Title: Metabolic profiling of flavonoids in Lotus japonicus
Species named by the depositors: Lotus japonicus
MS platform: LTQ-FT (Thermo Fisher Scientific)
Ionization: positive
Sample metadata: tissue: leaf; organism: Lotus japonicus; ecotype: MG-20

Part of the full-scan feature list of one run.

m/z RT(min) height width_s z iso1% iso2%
1153.7348 35.70 1.1e4 6 - - -
635.1969 35.70 9.2e3 10 - - -
377.0414 35.70 6.4e3 50 - - -
999.5703 35.71 1.8e4 16 - - -
605.1863 35.71 1.7e4 13 1 32 -
999.5039 35.71 1.6e4 24 - - -
937.1595 35.71 1.0e4 12 - - -
1249.0438 35.71 8.3e3 13 3 141 -
1075.2218 35.71 7.4e3 4 - - -
882.1516 35.71 7.0e3 13 - - -
999.6367 35.73 1.8e4 12 - - -
645.1788 35.73 1.3e4 12 1 44 -
1362.7760 35.73 9.1e3 16 - - -
1362.6850 35.73 8.9e3 10 - - -
881.9149 35.73 7.9e3 8 - - -
1071.1110 35.74 2.4e4 13 - - -
1070.9671 35.74 2.1e4 7 - - -
1153.2718 35.74 2.0e4 12 - - -
309.9975 35.74 1.7e4 15 - - -
1153.4259 35.74 1.6e4 7 - - -
1070.6807 35.74 1.5e4 6 - - -
999.7039 35.74 1.5e4 17 - - -
227.0577 35.74 1.4e4 6 - - -
1070.7521 35.74 1.4e4 4 - - -
670.2340 35.74 1.4e4 12 1 35 -
999.4369 35.74 1.1e4 11 - - -
1362.8651 35.74 1.0e4 10 - - -
395.1911 35.74 1.0e4 10 - - -
1153.6575 35.74 8.4e3 13 - - -
675.1892 35.74 6.8e3 15 1 43 -
1249.5438 35.74 6.3e3 19 - - -
379.0999 35.76 2.2e4 10 1 26 -
1153.1945 35.76 1.9e4 10 - - -
937.3481 35.76 1.4e4 7 - - -
1249.2943 35.76 1.4e4 8 - - -
272.1912 35.76 7.0e3 18 - - -
1071.0395 35.78 1.9e4 13 - - -
1153.5804 35.78 1.4e4 10 - - -
999.9707 35.78 9.0e3 18 - - -
1163.5644 35.78 7.8e3 5 - - -
452.0636 35.78 6.6e3 10 - - -
235.1803 35.79 2.2e4 14 - - -
1071.1817 35.79 2.0e4 5 - - -
999.8380 35.79 1.9e4 14 - - -
937.2219 35.79 1.3e4 11 - - -
937.0968 35.79 1.1e4 7 - - -
937.4723 35.79 1.1e4 13 - - -
1000.0386 35.79 1.0e4 12 - - -
1071.3256 35.79 8.4e3 20 - - -
1070.8246 35.81 1.6e4 9 - - -
1249.1278 35.81 1.5e4 4 - - -
825.2804 35.81 1.4e4 10 1 47 -
1153.5033 35.81 1.4e4 6 - - -
937.4102 35.81 1.1e4 18 - - -
999.7705 35.83 2.3e4 14 - - -
594.1814 35.83 8.7e3 10 - - -
999.9042 35.83 7.8e3 18 - - -
447.1285 35.83 6.3e3 8 - - -
1071.2540 35.84 1.6e4 9 - - -
1249.4608 35.84 1.0e4 7 - - -
551.3515 35.84 6.3e3 27 - - -
475.2173 35.86 1.0e4 10 - - -
497.1991 35.88 2.4e4 10 1 27 -
457.2067 35.88 2.1e4 9 1 28 -
1153.0403 35.88 1.3e4 5 - - -
1153.5802 35.88 1.2e4 5 - - -
308.0004 35.91 1.7e4 7 - - -
311.9946 35.91 6.6e3 22 - - -
1119.7245 35.95 8.2e3 78 - - -
235.1803 35.96 2.0e4 16 - - -
321.1074 35.96 1.5e4 8 1 21 -
943.3443 35.96 1.4e4 11 1 44 21
561.8394 35.96 1.3e4 161 - - -
321.1080 35.98 2.0e4 10 1 16 -
308.0004 35.98 1.6e4 7 - - -
562.3411 36.01 8.3e3 160 - - -
413.6306 36.03 1.1e4 12 2 28 -
433.1127 36.05 1.0e4 15 1 33 -
413.6332 36.07 7.9e3 9 2 39 -
610.2127 36.07 7.3e3 8 - - -
249.2058 36.08 2.0e4 18 - - -
711.1761 36.10 1.7e4 10 1 32 -
984.0071 36.10 6.5e3 11 - - -
761.2528 36.12 8.0e3 15 1 37 -
1128.3367 36.13 2.5e4 12 - - -
540.9466 36.13 1.0e4 45 - - -
796.2898 36.15 1.1e4 11 1 41 -
357.1179 36.15 1.1e4 10 - - -
992.3933 36.15 8.0e3 6 1 40 -
311.9946 36.15 7.7e3 17 - - -
235.1803 36.17 2.6e4 7 - - -
309.9975 36.17 1.8e4 20 - - -
1149.3150 36.17 1.3e4 11 1 56 -
763.3541 36.17 1.1e4 6 - - -
987.4382 36.17 8.0e3 7 - - -
376.0332 36.17 6.4e3 6 - - -
983.5065 36.17 6.3e3 16 - - -
561.8310 36.17 6.3e3 53 - - -
1048.9835 36.17 6.2e3 14 - - -
801.2452 36.17 6.2e3 12 1 57 -
